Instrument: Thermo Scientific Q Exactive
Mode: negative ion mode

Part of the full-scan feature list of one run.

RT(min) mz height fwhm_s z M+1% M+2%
4.12 682.706 1.7e5 8 - - -
4.13 87.045 7.3e5 4 - - -
4.13 885.795 1.7e5 4 - - -
4.13 138.020 5.0e5 5 - - -
4.13 445.143 3.9e5 8 1 16 -
4.13 978.270 3.2e5 10 - - -
4.13 975.276 2.7e5 10 - - -
4.13 727.197 1.6e5 8 - - -
4.14 406.426 7.6e5 5 1 28 -
4.14 406.900 1.9e5 8 - - -
4.14 502.156 1.3e5 7 - - -
4.15 922.270 1.4e5 9 - - -
4.15 406.438 4.5e5 2 - - -
4.15 181.062 3.0e5 14 1 15 -
4.16 126.905 3.9e5 2 - - -
4.16 121.041 2.9e5 12 - - -
4.16 366.161 2.7e5 12 1 26 -
4.16 406.913 2.0e5 6 - - -
4.16 979.271 1.9e5 10 - - -
4.16 138.020 5.1e5 75 - - -
4.16 585.129 1.5e5 22 - - -
4.17 694.128 1.2e5 23 - - -
4.17 692.130 1.5e5 22 - - -
4.18 87.973 5.1e5 6 - - -
4.18 586.124 4.6e5 29 - - -
4.18 588.121 2.0e5 29 - - -
4.18 131.035 1.8e5 31 - - -
4.19 135.971 3.0e5 18 - - -
4.20 406.438 3.2e5 5 1 27 -
4.21 87.973 6.7e5 3 - - -
4.22 87.045 7.8e5 81 - - -
4.23 91.030 1.6e5 14 - - -
4.23 132.057 1.5e5 1 - - -
4.23 107.036 1.4e5 2 - - -
4.24 89.970 4.8e5 2 - - -
4.24 112.986 8.0e5 36 - - -
4.24 406.423 2.6e5 5 - - -
4.25 587.126 1.4e5 21 - - -
4.25 800.133 1.4e5 22 - - -
4.26 71.013 5.0e5 20 - - -
4.26 535.117 3.6e5 29 - - -
4.26 584.127 2.9e5 29 - - -
4.26 99.009 1.5e5 2 - - -
4.27 87.973 7.7e5 3 - - -
4.27 379.137 1.5e5 10 - - -
4.30 255.985 1.3e5 13 1 29 -
4.31 99.009 1.5e5 4 - - -
4.37 136.892 1.5e5 51 - - -
4.37 99.009 1.4e5 3 - - -
4.37 124.052 1.4e5 20 - - -
4.37 92.025 1.4e5 3 - - -
4.38 405.895 1.2e5 2 - - -
4.40 99.009 1.2e5 1 - - -
4.40 853.137 1.4e5 27 - - -
4.41 405.912 1.6e5 4 - - -
4.43 332.059 1.2e5 27 - - -
4.45 105.989 2.4e5 41 - - -
5.04 148.040 4.0e5 107 - - -
5.34 156.043 4.7e5 141 - - -
5.34 158.040 1.7e5 50 - - -
5.42 106.041 8.7e5 2 - - -
5.63 767.335 1.3e5 18 - - -
5.70 116.004 1.3e5 153 - - -
5.73 106.041 9.1e5 2 - - -
5.83 589.326 1.2e5 9 - - -
5.93 406.167 4.2e5 1 - - -
5.97 406.167 1.5e5 2 - - -
6.22 132.057 1.3e5 2 - - -
6.24 621.001 1.3e5 49 - - -
6.33 603.665 1.2e5 20 - - -
6.36 623.330 1.5e5 5 - - -
6.38 150.056 3.9e5 68 - - -
6.38 499.990 1.2e5 9 - - -
6.39 106.041 1.0e6 1 - - -
6.39 166.051 2.4e5 69 - - -
6.39 169.070 2.3e5 60 - - -
6.39 204.043 6.0e5 65 - - -
6.41 675.003 1.2e5 22 1 65 -
6.44 694.999 1.4e5 18 - - -
6.45 424.990 1.3e5 5 - - -
6.45 930.261 1.2e5 7 - - -
6.47 731.500 1.2e5 4 - - -
6.48 206.040 2.1e5 63 - - -
6.49 83.025 5.7e5 1 - - -
6.49 109.041 1.2e5 3 - - -
6.51 226.012 1.7e5 63 - - -
6.52 497.992 1.3e5 21 - - -
6.53 695.665 1.4e5 3 - - -
6.54 944.676 1.5e5 15 - - -
6.55 106.041 8.0e5 2 - - -
6.57 478.660 1.3e5 26 - - -
6.62 932.258 1.3e5 4 - - -
6.62 943.346 1.2e5 7 - - -
6.63 83.025 3.6e5 3 - - -
6.65 945.342 1.4e5 23 - - -
6.68 695.665 1.4e5 11 - - -
6.69 607.659 1.4e5 27 - - -
6.70 106.041 9.3e5 1 - - -
6.71 905.257 1.3e5 9 2 55 -
6.71 729.336 1.3e5 14 - - -
6.72 732.664 1.3e5 8 - - -
6.73 839.503 1.3e5 10 - - -
6.73 891.007 1.8e5 3 - - -
6.74 871.343 1.3e5 4 - - -
6.74 930.761 1.2e5 15 - - -
6.75 948.005 1.3e5 9 - - -
6.75 919.507 1.3e5 9 - - -
6.76 728.670 1.3e5 7 - - -
6.76 928.339 1.2e5 3 - - -
6.78 694.334 1.2e5 13 - - -
6.78 122.976 2.4e5 54 - - -
6.80 728.005 1.3e5 9 - - -
6.80 890.509 1.2e5 13 - - -
6.82 293.176 1.6e5 19 - - -
6.83 942.513 1.3e5 27 - - -
6.85 918.009 1.8e5 4 - - -
6.86 838.505 1.6e5 16 - - -
6.86 841.334 1.2e5 17 - - -
6.87 392.984 1.4e5 8 - - -
6.87 931.260 1.4e5 10 - - -
6.87 977.349 1.3e5 17 - - -
6.87 704.500 1.2e5 12 - - -
6.88 106.041 7.3e5 2 - - -
6.89 916.512 1.2e5 18 - - -
6.89 948.006 1.3e5 4 - - -
6.93 70.965 1.4e5 12 - - -
6.93 534.990 1.3e5 3 - - -
6.93 70.927 1.2e5 20 - - -
6.93 555.322 1.5e5 5 - - -
6.94 981.010 1.2e5 10 - - -
6.95 891.007 1.2e5 5 - - -
6.95 927.006 1.5e5 7 - - -
6.95 930.260 1.5e5 3 - - -
6.95 243.046 1.5e5 9 - - -
6.96 287.612 1.8e5 4 - - -
6.96 946.507 1.4e5 29 - - -
6.96 241.030 2.9e5 10 - - -
6.96 265.075 1.6e5 11 - - -
6.97 288.620 5.1e5 3 2 28 -
6.98 208.986 1.9e5 71 - - -
6.98 189.004 1.8e5 5 - - -
6.99 296.617 8.1e5 4 2 34 -
6.99 524.278 5.7e5 5 1 30 -
6.99 295.609 2.9e5 4 - - -
6.99 602.346 2.3e5 3 - - -
6.99 528.286 1.7e5 3 - - -
6.99 558.333 5.5e5 4 1 34 41
6.99 452.278 4.6e5 4 1 23 -
6.99 528.309 1.8e5 4 - - -
6.99 410.201 1.7e5 4 - - -
6.99 643.289 1.6e5 3 - - -
6.99 228.043 1.4e5 4 - - -
6.99 478.294 1.3e5 4 - - -
6.99 599.320 1.3e5 4 - - -
7.00 602.302 8.3e5 5 1 35 29
7.00 500.279 7.8e5 4 1 31 -
7.00 480.310 3.3e5 4 - - -
7.00 476.278 1.7e5 3 - - -
7.00 142.998 2.6e5 8 - - -
7.00 100.004 2.0e5 9 - - -
7.00 568.268 1.8e5 4 - - -
7.00 305.161 1.4e5 6 - - -
7.00 544.268 1.4e5 3 - - -
7.00 504.310 1.3e5 3 - - -
7.00 509.123 1.2e5 3 - - -
7.00 228.993 1.2e5 11 - - -
7.01 70.926 2.0e5 8 - - -
7.01 72.923 1.7e5 14 - - -
7.01 947.005 1.5e5 14 - - -
7.01 197.808 9.9e5 1 - - -
7.01 195.811 7.8e5 1 - - -
7.01 199.805 5.4e5 2 - - -
7.01 622.664 1.8e5 4 - - -
7.01 621.299 1.4e5 4 - - -
7.01 319.176 1.4e5 4 - - -
7.01 409.486 1.3e5 2 - - -
7.02 748.335 1.3e5 12 - - -
7.02 483.985 1.2e5 6 - - -
7.03 264.636 1.9e5 4 - - -
7.03 875.338 1.5e5 22 - - -
7.03 595.289 1.3e5 4 - - -
7.03 406.167 1.2e5 5 - - -
7.03 918.507 2.0e5 8 - - -
7.03 463.488 1.8e5 21 - - -
7.03 533.658 1.5e5 3 - - -
7.03 303.013 1.4e5 7 - - -
7.04 531.283 4.9e5 7 - - -
7.04 596.496 4.5e5 22 - - -
7.04 231.077 4.0e5 6 - - -
7.04 657.335 2.6e5 3 - - -
7.04 839.503 1.8e5 10 - - -
7.04 621.001 1.7e5 23 3 56 -
7.04 442.659 1.7e5 19 - - -
7.04 817.676 1.5e5 14 - - -
7.04 600.490 1.4e5 26 - - -
7.04 461.658 3.9e5 18 - - -
7.04 595.497 3.9e5 22 - - -
7.04 622.997 3.0e5 24 - - -
7.04 661.276 1.7e5 5 - - -
7.04 267.054 1.3e5 5 - - -
